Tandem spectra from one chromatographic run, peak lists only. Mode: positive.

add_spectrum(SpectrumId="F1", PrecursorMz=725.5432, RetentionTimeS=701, ms2=[(725.543, 1.00), (686.507, 0.15), (685.501, 0.13), (669.513, 0.09), (309.186, 0.08), (429.273, 0.06), (723.517, 0.06), (319.221, 0.06), (711.470, 0.04), (298.284, 0.04)])

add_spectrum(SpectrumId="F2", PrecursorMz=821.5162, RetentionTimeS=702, ms2=[(714.492, 1.00), (715.497, 0.36), (766.547, 0.25), (729.521, 0.18), (765.544, 0.18), (730.527, 0.17), (819.567, 0.09), (716.491, 0.09), (716.542, 0.08), (818.601, 0.07)])

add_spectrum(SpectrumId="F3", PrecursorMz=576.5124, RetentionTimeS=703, ms2=[(573.504, 1.00), (574.533, 0.75), (574.500, 0.44), (203.175, 0.42), (189.164, 0.34), (216.175, 0.28), (217.198, 0.23), (187.141, 0.23), (191.179, 0.23), (213.165, 0.22)])

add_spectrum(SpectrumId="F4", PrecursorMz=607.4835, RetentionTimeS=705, ms2=[(215.046, 1.00), (271.108, 0.65), (604.498, 0.17), (216.047, 0.13), (185.013, 0.11), (605.592, 0.10), (299.061, 0.08), (264.197, 0.08), (307.313, 0.08), (352.275, 0.08)])

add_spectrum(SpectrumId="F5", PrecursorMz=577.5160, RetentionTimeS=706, ms2=[(308.294, 1.00), (574.525, 0.42), (294.276, 0.42), (575.509, 0.33), (295.282, 0.28), (240.177, 0.19), (245.102, 0.18), (268.203, 0.18), (309.298, 0.18), (255.237, 0.17)])

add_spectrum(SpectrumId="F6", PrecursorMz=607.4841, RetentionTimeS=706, ms2=[(215.045, 1.00), (271.110, 0.54), (604.580, 0.25), (272.115, 0.15), (216.056, 0.09), (605.565, 0.07), (303.210, 0.07), (217.061, 0.06), (203.176, 0.06), (260.090, 0.06)])

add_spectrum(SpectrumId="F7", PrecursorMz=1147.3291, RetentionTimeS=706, ms2=[(355.067, 1.00), (371.100, 0.68), (429.090, 0.46), (356.070, 0.38), (359.025, 0.32), (430.089, 0.26), (299.063, 0.20), (357.066, 0.17), (431.088, 0.16), (372.100, 0.16)])

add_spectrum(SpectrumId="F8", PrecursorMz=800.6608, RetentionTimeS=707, ms2=[(283.261, 1.00), (307.262, 0.83), (723.514, 0.38), (683.426, 0.33), (787.485, 0.21), (284.264, 0.20), (724.520, 0.19), (707.532, 0.17), (308.268, 0.15), (281.244, 0.11)])

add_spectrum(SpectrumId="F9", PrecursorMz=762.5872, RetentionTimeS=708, ms2=[(725.541, 1.00), (762.581, 0.43), (726.548, 0.41), (650.466, 0.25), (727.563, 0.15), (695.524, 0.08), (733.524, 0.08), (382.222, 0.07), (758.611, 0.06), (263.160, 0.06)])

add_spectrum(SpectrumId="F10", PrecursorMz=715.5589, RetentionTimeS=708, ms2=[(715.561, 1.00), (712.518, 0.45), (698.545, 0.18), (351.300, 0.14), (602.477, 0.14), (194.008, 0.13), (533.523, 0.13), (251.048, 0.12), (601.512, 0.12), (713.613, 0.12)])

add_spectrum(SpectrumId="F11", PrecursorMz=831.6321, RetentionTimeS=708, ms2=[(831.630, 1.00), (310.280, 0.06), (309.276, 0.05), (307.256, 0.03), (308.266, 0.03), (829.606, 0.02), (267.086, 0.02), (705.496, 0.02), (787.492, 0.02), (773.595, 0.02)])

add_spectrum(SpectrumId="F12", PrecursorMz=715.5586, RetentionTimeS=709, ms2=[(715.561, 1.00), (712.530, 0.39), (713.667, 0.16), (711.520, 0.11), (601.470, 0.10), (186.114, 0.09), (589.473, 0.09), (713.606, 0.09), (418.197, 0.09), (551.488, 0.08)])

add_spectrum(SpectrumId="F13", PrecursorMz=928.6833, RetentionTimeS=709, ms2=[(928.693, 1.00), (926.673, 0.32), (925.686, 0.18), (810.466, 0.15), (362.162, 0.14), (926.890, 0.12), (809.458, 0.12), (297.079, 0.10), (334.164, 0.10), (361.012, 0.09)])

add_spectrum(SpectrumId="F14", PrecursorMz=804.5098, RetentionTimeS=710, ms2=[(683.421, 1.00), (787.480, 0.55), (557.277, 0.31), (684.430, 0.28), (283.266, 0.24), (788.502, 0.23), (308.262, 0.18), (802.081, 0.16), (789.488, 0.11), (579.349, 0.10)])

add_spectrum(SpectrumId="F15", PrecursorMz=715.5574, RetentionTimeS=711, ms2=[(715.558, 1.00), (712.523, 0.44), (601.472, 0.30), (697.561, 0.19), (712.632, 0.18), (697.534, 0.16), (712.579, 0.16), (603.473, 0.14), (713.730, 0.14), (311.297, 0.13)])

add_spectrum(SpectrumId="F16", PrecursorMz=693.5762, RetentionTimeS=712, ms2=[(690.547, 1.00), (411.322, 0.85), (429.329, 0.58), (693.576, 0.48), (691.549, 0.41), (417.328, 0.29), (576.466, 0.29), (412.322, 0.23), (397.341, 0.23), (399.318, 0.23)])

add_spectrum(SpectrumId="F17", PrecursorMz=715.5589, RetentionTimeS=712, ms2=[(715.559, 1.00), (712.535, 0.25), (681.510, 0.17), (182.080, 0.12), (697.531, 0.11), (713.549, 0.11), (296.241, 0.11), (351.297, 0.11), (601.482, 0.10), (482.473, 0.10)])

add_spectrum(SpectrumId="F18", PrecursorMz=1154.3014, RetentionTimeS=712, ms2=[(355.068, 1.00), (357.069, 0.99), (356.068, 0.85), (431.085, 0.70), (373.099, 0.64), (358.069, 0.47), (430.086, 0.40), (1151.289, 0.38), (432.084, 0.38), (371.098, 0.38)])

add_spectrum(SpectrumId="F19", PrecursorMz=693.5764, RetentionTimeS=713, ms2=[(690.547, 1.00), (411.321, 0.76), (693.574, 0.60), (691.544, 0.56), (394.293, 0.30), (429.330, 0.30), (412.325, 0.29), (393.307, 0.22), (576.467, 0.21), (417.333, 0.16)])

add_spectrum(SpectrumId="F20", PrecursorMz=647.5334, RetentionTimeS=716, ms2=[(647.537, 1.00), (369.313, 0.59), (351.298, 0.46), (533.450, 0.33), (352.283, 0.33), (333.291, 0.20), (387.319, 0.20), (534.454, 0.18), (629.530, 0.16), (254.252, 0.14)])

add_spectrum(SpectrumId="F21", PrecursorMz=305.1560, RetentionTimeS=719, ms2=[(305.155, 1.00), (222.187, 0.11), (188.145, 0.11), (289.117, 0.07)])

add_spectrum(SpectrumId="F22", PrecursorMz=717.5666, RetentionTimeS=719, ms2=[(717.562, 1.00), (715.562, 0.55), (685.526, 0.16), (601.484, 0.14), (602.470, 0.11), (698.560, 0.10), (714.706, 0.09), (574.399, 0.09), (714.590, 0.09), (213.021, 0.08)])

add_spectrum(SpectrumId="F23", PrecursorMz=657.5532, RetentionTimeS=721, ms2=[(657.551, 1.00), (373.283, 0.27), (417.326, 0.14), (399.324, 0.09), (353.310, 0.08), (385.295, 0.07), (219.097, 0.06), (655.374, 0.06), (599.574, 0.06), (382.322, 0.06)])

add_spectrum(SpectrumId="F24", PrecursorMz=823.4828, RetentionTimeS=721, ms2=[(823.486, 1.00), (714.503, 0.12), (309.293, 0.11), (695.536, 0.10), (430.266, 0.10), (708.549, 0.09), (391.164, 0.09), (729.522, 0.09), (685.512, 0.08), (795.452, 0.08)])

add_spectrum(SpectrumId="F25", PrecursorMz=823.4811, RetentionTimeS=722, ms2=[(823.481, 1.00), (309.276, 0.69), (820.638, 0.23), (821.520, 0.20), (714.499, 0.14), (711.523, 0.13), (307.275, 0.10), (695.526, 0.10), (819.629, 0.09), (795.466, 0.09)])

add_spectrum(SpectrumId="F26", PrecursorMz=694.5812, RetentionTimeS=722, ms2=[(411.322, 1.00), (412.323, 0.43), (429.327, 0.40), (375.298, 0.36), (694.581, 0.34), (399.317, 0.32), (607.391, 0.30), (393.310, 0.28), (417.333, 0.27), (365.314, 0.24)])

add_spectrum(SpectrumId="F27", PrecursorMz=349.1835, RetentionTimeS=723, ms2=[(349.182, 1.00), (254.908, 0.10), (289.152, 0.06)])

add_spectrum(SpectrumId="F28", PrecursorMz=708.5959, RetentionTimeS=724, ms2=[(705.569, 1.00), (411.320, 0.92), (708.600, 0.49), (375.295, 0.39), (429.334, 0.36), (412.322, 0.34), (394.301, 0.29), (669.519, 0.29), (706.482, 0.28), (365.313, 0.25)])

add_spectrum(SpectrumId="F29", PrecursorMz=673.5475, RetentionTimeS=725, ms2=[(673.551, 1.00), (535.469, 0.91), (536.471, 0.27), (559.465, 0.19), (211.202, 0.15), (294.280, 0.14), (656.522, 0.12), (670.508, 0.10), (325.268, 0.09), (670.561, 0.09)])

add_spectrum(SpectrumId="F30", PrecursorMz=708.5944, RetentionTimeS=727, ms2=[(411.319, 1.00), (429.332, 0.58), (705.561, 0.48), (669.508, 0.43), (706.486, 0.36), (394.305, 0.29), (537.486, 0.28), (375.299, 0.28), (708.588, 0.25), (393.311, 0.24)])

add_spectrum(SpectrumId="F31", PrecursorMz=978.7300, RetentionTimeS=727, ms2=[(230.042, 1.00), (725.542, 0.18), (231.046, 0.17), (726.534, 0.15), (549.478, 0.12), (976.648, 0.12), (622.263, 0.12), (711.526, 0.11), (696.539, 0.11), (329.238, 0.10)])

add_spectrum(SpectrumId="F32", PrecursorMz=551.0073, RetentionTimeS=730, ms2=[(506.500, 1.00), (424.993, 0.98), (507.475, 0.96), (527.988, 0.75), (281.955, 0.73), (460.248, 0.66), (403.690, 0.65), (312.938, 0.64), (441.503, 0.64), (499.277, 0.64)])

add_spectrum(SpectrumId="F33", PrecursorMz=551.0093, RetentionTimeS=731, ms2=[(385.467, 1.00), (488.468, 0.94), (480.998, 0.86), (397.962, 0.82), (545.971, 0.81), (442.471, 0.76), (452.022, 0.76), (188.104, 0.75), (505.163, 0.74), (367.197, 0.74)])

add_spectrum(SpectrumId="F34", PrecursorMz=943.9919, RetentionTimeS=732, ms2=[(943.985, 1.00), (682.630, 0.85), (683.640, 0.72), (664.628, 0.39), (922.029, 0.21), (703.087, 0.20), (327.288, 0.19), (684.646, 0.17), (364.925, 0.17), (927.507, 0.16)])

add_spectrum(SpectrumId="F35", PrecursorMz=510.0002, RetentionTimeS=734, ms2=[(424.481, 1.00), (433.484, 0.82), (442.485, 0.77), (386.237, 0.71), (267.001, 0.67), (381.234, 0.62), (395.483, 0.62), (191.061, 0.61), (354.994, 0.60), (451.485, 0.60)])

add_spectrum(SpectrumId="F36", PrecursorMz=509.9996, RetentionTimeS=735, ms2=[(424.485, 1.00), (341.078, 0.75), (252.281, 0.69), (443.184, 0.66), (250.947, 0.60), (451.486, 0.60), (232.940, 0.58), (468.783, 0.57), (368.956, 0.56), (355.758, 0.56)])

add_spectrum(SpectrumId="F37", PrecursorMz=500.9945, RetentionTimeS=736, ms2=[(395.483, 1.00), (186.923, 0.54), (347.196, 0.50), (347.255, 0.50), (404.783, 0.49), (441.334, 0.49), (389.790, 0.48), (328.901, 0.47), (290.970, 0.44), (179.045, 0.43)])

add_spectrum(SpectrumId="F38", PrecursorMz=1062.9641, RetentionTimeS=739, ms2=[(1021.931, 1.00), (1039.944, 0.79), (995.959, 0.35), (978.952, 0.31), (977.950, 0.28), (1005.963, 0.27), (504.716, 0.20), (253.899, 0.19), (254.923, 0.19), (454.867, 0.18)])

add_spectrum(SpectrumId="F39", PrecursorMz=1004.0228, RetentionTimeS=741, ms2=[(943.989, 1.00), (944.988, 0.21), (350.893, 0.14), (207.973, 0.12), (498.493, 0.11), (983.912, 0.11), (742.726, 0.10), (442.116, 0.10), (584.742, 0.10), (928.831, 0.10)])

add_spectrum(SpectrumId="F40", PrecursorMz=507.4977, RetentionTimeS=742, ms2=[(424.472, 1.00), (386.472, 0.79), (395.475, 0.75), (489.482, 0.39), (433.472, 0.34), (244.955, 0.25), (442.989, 0.25), (452.008, 0.25), (465.066, 0.23), (420.304, 0.23)])

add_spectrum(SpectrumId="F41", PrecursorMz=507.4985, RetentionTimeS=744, ms2=[(451.496, 1.00), (386.478, 0.55), (433.483, 0.32), (433.930, 0.30), (489.487, 0.21), (442.491, 0.20), (200.893, 0.19), (427.785, 0.19), (372.737, 0.17), (392.325, 0.16)])

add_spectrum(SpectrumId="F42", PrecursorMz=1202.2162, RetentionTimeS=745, ms2=[(943.990, 1.00), (281.216, 0.61), (922.003, 0.38), (1048.767, 0.23), (945.006, 0.22), (583.701, 0.20), (253.911, 0.18), (940.002, 0.18), (1017.840, 0.18), (679.659, 0.17)])

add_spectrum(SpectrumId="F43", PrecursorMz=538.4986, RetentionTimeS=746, ms2=[(507.509, 1.00), (399.333, 0.88), (331.960, 0.87), (331.832, 0.78), (420.818, 0.76), (450.195, 0.76), (491.287, 0.75), (314.816, 0.69), (302.930, 0.66), (421.336, 0.66)])

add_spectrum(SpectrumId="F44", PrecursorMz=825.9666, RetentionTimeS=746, ms2=[(825.975, 1.00), (571.234, 0.14), (308.889, 0.12), (692.692, 0.12), (622.939, 0.11), (521.474, 0.10), (782.985, 0.10), (670.349, 0.09), (661.696, 0.09), (593.246, 0.09)])

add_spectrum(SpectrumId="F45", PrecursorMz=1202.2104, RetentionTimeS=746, ms2=[(943.994, 1.00), (281.208, 0.91), (945.005, 0.57), (922.967, 0.29), (737.702, 0.21), (569.791, 0.21), (922.009, 0.20), (621.243, 0.19), (772.772, 0.18), (282.216, 0.17)])

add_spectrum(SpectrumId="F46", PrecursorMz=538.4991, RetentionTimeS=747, ms2=[(424.464, 1.00), (453.733, 0.74), (375.457, 0.66), (489.504, 0.65), (358.881, 0.63), (396.074, 0.63), (375.945, 0.61), (247.934, 0.55), (431.255, 0.55), (516.504, 0.54)])

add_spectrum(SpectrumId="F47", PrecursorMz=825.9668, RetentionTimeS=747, ms2=[(825.966, 1.00), (822.015, 0.15), (284.887, 0.09), (362.222, 0.08), (689.970, 0.08), (474.895, 0.07), (711.806, 0.06), (607.375, 0.06), (706.107, 0.06), (622.786, 0.06)])

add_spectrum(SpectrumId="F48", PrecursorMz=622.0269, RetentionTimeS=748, ms2=[(622.030, 1.00), (539.998, 0.25), (477.983, 0.18), (506.931, 0.17), (357.766, 0.17), (439.314, 0.15), (571.472, 0.15), (578.503, 0.14), (580.712, 0.14), (371.140, 0.13)])

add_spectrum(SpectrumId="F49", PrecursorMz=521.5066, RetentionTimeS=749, ms2=[(424.473, 1.00), (442.481, 0.41), (451.493, 0.40), (395.484, 0.37), (296.918, 0.35), (432.986, 0.35), (386.328, 0.30), (376.464, 0.29), (287.096, 0.27), (321.970, 0.26)])

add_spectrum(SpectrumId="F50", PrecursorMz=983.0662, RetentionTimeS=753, ms2=[(922.009, 1.00), (476.951, 0.15), (923.020, 0.13), (943.987, 0.09), (357.083, 0.08), (777.171, 0.08), (442.355, 0.08), (933.921, 0.08), (489.500, 0.07), (952.593, 0.06)])

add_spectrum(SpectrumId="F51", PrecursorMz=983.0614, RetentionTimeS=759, ms2=[(922.002, 1.00), (923.024, 0.24), (944.979, 0.19), (943.995, 0.19), (417.324, 0.17), (609.326, 0.17), (807.997, 0.13), (835.972, 0.12), (719.334, 0.11), (426.352, 0.11)])

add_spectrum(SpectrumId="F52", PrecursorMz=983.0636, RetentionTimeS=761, ms2=[(922.008, 1.00), (922.987, 0.21), (491.773, 0.16), (944.060, 0.16), (755.020, 0.16), (944.026, 0.16), (251.125, 0.15), (702.549, 0.13), (624.618, 0.13), (688.741, 0.13)])

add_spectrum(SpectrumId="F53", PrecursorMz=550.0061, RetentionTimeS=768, ms2=[(391.023, 1.00), (431.995, 0.77), (248.894, 0.67), (270.005, 0.65), (446.218, 0.62), (419.767, 0.61), (406.927, 0.58), (454.925, 0.58), (281.011, 0.57), (443.905, 0.55)])

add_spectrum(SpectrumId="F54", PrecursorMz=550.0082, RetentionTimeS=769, ms2=[(374.253, 1.00), (341.934, 0.92), (403.290, 0.88), (362.982, 0.86), (335.988, 0.80), (477.786, 0.75), (478.038, 0.69), (350.968, 0.67), (453.948, 0.67), (461.461, 0.67)])

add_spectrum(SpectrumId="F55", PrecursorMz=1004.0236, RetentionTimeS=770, ms2=[(943.988, 1.00), (945.015, 0.13), (755.898, 0.11), (723.377, 0.11), (745.669, 0.09), (562.556, 0.08), (429.468, 0.08), (663.705, 0.08), (718.170, 0.08), (397.039, 0.08)])

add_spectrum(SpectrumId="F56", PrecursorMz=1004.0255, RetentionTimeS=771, ms2=[(943.994, 1.00), (944.991, 0.14), (945.997, 0.11), (544.000, 0.08), (510.486, 0.07), (922.012, 0.07), (944.264, 0.06), (488.411, 0.06), (734.930, 0.05), (197.079, 0.05)])

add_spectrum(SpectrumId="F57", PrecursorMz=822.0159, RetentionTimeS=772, ms2=[(697.210, 1.00), (414.892, 0.85), (412.823, 0.82), (593.749, 0.78), (540.006, 0.75), (676.897, 0.75), (353.133, 0.71), (225.040, 0.67), (590.646, 0.66), (722.799, 0.65)])

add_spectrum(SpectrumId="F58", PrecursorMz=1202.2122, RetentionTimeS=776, ms2=[(943.996, 1.00), (281.208, 0.65), (922.002, 0.18), (945.000, 0.16), (986.160, 0.16), (1016.184, 0.16), (946.022, 0.15), (1001.309, 0.14), (526.552, 0.14), (940.529, 0.14)])

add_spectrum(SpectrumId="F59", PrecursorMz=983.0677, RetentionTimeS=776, ms2=[(922.013, 1.00), (923.017, 0.38), (943.991, 0.22), (707.912, 0.17), (307.201, 0.15), (817.121, 0.13), (816.372, 0.12), (642.083, 0.11), (703.462, 0.11), (943.930, 0.11)])

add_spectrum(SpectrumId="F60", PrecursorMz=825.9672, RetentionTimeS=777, ms2=[(825.964, 1.00), (523.710, 0.11), (594.827, 0.10), (515.170, 0.09), (446.775, 0.09), (823.050, 0.09), (675.668, 0.09), (521.886, 0.08), (302.967, 0.08), (516.858, 0.08)])

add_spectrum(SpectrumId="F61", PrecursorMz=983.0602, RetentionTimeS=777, ms2=[(922.003, 1.00), (923.035, 0.32), (944.000, 0.28), (714.916, 0.21), (424.268, 0.19), (725.946, 0.17), (612.790, 0.14), (493.808, 0.14), (691.843, 0.14), (484.448, 0.13)])

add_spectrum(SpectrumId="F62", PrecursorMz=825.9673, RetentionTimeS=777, ms2=[(825.965, 1.00), (822.011, 0.09), (695.944, 0.09), (691.759, 0.07), (315.898, 0.07), (793.090, 0.06), (740.807, 0.06), (694.046, 0.06), (660.715, 0.05), (302.783, 0.05)])

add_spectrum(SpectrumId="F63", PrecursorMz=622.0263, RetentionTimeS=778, ms2=[(622.027, 1.00), (553.960, 0.19), (443.120, 0.12), (558.020, 0.12), (477.981, 0.12), (476.004, 0.11), (540.004, 0.11), (415.969, 0.11), (336.796, 0.10), (250.014, 0.10)])

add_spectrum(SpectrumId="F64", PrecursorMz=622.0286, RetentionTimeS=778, ms2=[(622.027, 1.00), (540.017, 0.20), (430.946, 0.12), (489.480, 0.12), (480.958, 0.11), (350.692, 0.11), (393.962, 0.10), (337.115, 0.09), (380.907, 0.08), (322.960, 0.08)])

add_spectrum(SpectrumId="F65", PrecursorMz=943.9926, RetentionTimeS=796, ms2=[(943.994, 1.00), (789.985, 0.07), (604.855, 0.06), (902.049, 0.06), (498.495, 0.06), (904.040, 0.04), (901.990, 0.04), (442.487, 0.04), (851.803, 0.04), (768.667, 0.04)])

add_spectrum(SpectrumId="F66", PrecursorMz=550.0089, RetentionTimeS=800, ms2=[(472.997, 1.00), (370.345, 0.93), (358.222, 0.77), (420.872, 0.75), (441.499, 0.75), (290.957, 0.70), (445.923, 0.70), (482.969, 0.67), (500.804, 0.65), (177.981, 0.62)])

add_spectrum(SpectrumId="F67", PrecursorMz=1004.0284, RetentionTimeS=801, ms2=[(943.997, 1.00), (944.996, 0.16), (472.216, 0.14), (922.037, 0.13), (608.853, 0.10), (424.923, 0.10), (857.667, 0.09), (619.786, 0.08), (732.742, 0.08), (769.943, 0.08)])

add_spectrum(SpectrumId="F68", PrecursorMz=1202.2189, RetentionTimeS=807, ms2=[(943.999, 1.00), (281.207, 0.69), (945.006, 0.28), (946.001, 0.18), (646.330, 0.15), (682.401, 0.14), (882.644, 0.14), (698.422, 0.13), (600.880, 0.13), (492.595, 0.13)])

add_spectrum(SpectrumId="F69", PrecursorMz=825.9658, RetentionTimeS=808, ms2=[(825.968, 1.00), (517.852, 0.15), (612.529, 0.12), (193.013, 0.11), (234.993, 0.11), (256.815, 0.11), (679.849, 0.11), (407.834, 0.10), (650.068, 0.08), (824.023, 0.08)])

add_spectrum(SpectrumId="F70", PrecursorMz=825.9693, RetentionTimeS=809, ms2=[(825.970, 1.00), (384.827, 0.13), (587.715, 0.11), (665.735, 0.11), (284.987, 0.11), (567.036, 0.10), (790.872, 0.09), (590.821, 0.09), (481.361, 0.09), (823.085, 0.09)])

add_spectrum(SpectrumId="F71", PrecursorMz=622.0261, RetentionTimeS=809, ms2=[(622.029, 1.00), (319.910, 0.18), (445.812, 0.16), (462.922, 0.16), (421.125, 0.14), (547.881, 0.13), (540.011, 0.12), (342.863, 0.11), (495.996, 0.10), (517.321, 0.10)])

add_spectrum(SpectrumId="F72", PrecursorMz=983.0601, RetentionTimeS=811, ms2=[(922.003, 1.00), (923.041, 0.29), (944.019, 0.14), (751.978, 0.11), (413.890, 0.11), (586.904, 0.11), (717.890, 0.09), (784.776, 0.09), (456.857, 0.08), (702.555, 0.08)])

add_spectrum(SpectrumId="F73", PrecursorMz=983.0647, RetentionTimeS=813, ms2=[(922.014, 1.00), (943.978, 0.20), (923.007, 0.20), (239.067, 0.12), (299.057, 0.10), (440.405, 0.09), (926.777, 0.08), (830.694, 0.07), (922.103, 0.07), (623.282, 0.07)])

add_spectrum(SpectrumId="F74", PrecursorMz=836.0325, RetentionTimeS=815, ms2=[(836.029, 1.00), (808.006, 0.55), (675.983, 0.33), (809.015, 0.23), (255.998, 0.22), (744.634, 0.16), (510.051, 0.15), (717.621, 0.15), (506.855, 0.14), (252.908, 0.14)])

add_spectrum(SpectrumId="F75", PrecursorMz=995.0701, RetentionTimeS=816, ms2=[(922.016, 1.00), (922.997, 0.19), (846.787, 0.18), (841.896, 0.15), (680.977, 0.15), (701.873, 0.15), (587.110, 0.14), (744.100, 0.12), (923.641, 0.11), (585.801, 0.10)])

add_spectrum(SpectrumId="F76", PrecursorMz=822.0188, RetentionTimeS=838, ms2=[(822.020, 1.00), (242.016, 0.37), (314.896, 0.29), (672.175, 0.29), (448.992, 0.29), (632.803, 0.24), (680.834, 0.24), (430.305, 0.22), (611.882, 0.21), (453.101, 0.20)])

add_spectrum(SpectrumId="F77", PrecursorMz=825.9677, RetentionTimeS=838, ms2=[(825.972, 1.00), (532.470, 0.16), (790.979, 0.11), (686.825, 0.11), (686.676, 0.10), (693.954, 0.10), (823.053, 0.10), (502.784, 0.10), (779.598, 0.09), (675.567, 0.09)])

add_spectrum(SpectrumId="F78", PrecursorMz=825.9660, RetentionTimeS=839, ms2=[(825.967, 1.00), (693.945, 0.19), (622.022, 0.11), (600.122, 0.10), (822.009, 0.09), (399.905, 0.09), (595.833, 0.08), (553.798, 0.07), (500.897, 0.07), (590.749, 0.07)])

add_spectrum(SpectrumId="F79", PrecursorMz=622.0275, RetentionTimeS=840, ms2=[(622.027, 1.00), (539.998, 0.33), (442.761, 0.15), (448.873, 0.13), (281.105, 0.13), (379.109, 0.12), (542.809, 0.12), (543.074, 0.12), (373.378, 0.10), (463.169, 0.10)])

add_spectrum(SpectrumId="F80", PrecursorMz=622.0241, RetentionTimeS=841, ms2=[(622.028, 1.00), (539.999, 0.14), (339.210, 0.12), (434.862, 0.10), (515.130, 0.09), (494.013, 0.09), (466.980, 0.08), (346.982, 0.07), (540.993, 0.07), (303.130, 0.07)])

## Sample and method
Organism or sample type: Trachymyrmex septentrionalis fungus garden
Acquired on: maXis
This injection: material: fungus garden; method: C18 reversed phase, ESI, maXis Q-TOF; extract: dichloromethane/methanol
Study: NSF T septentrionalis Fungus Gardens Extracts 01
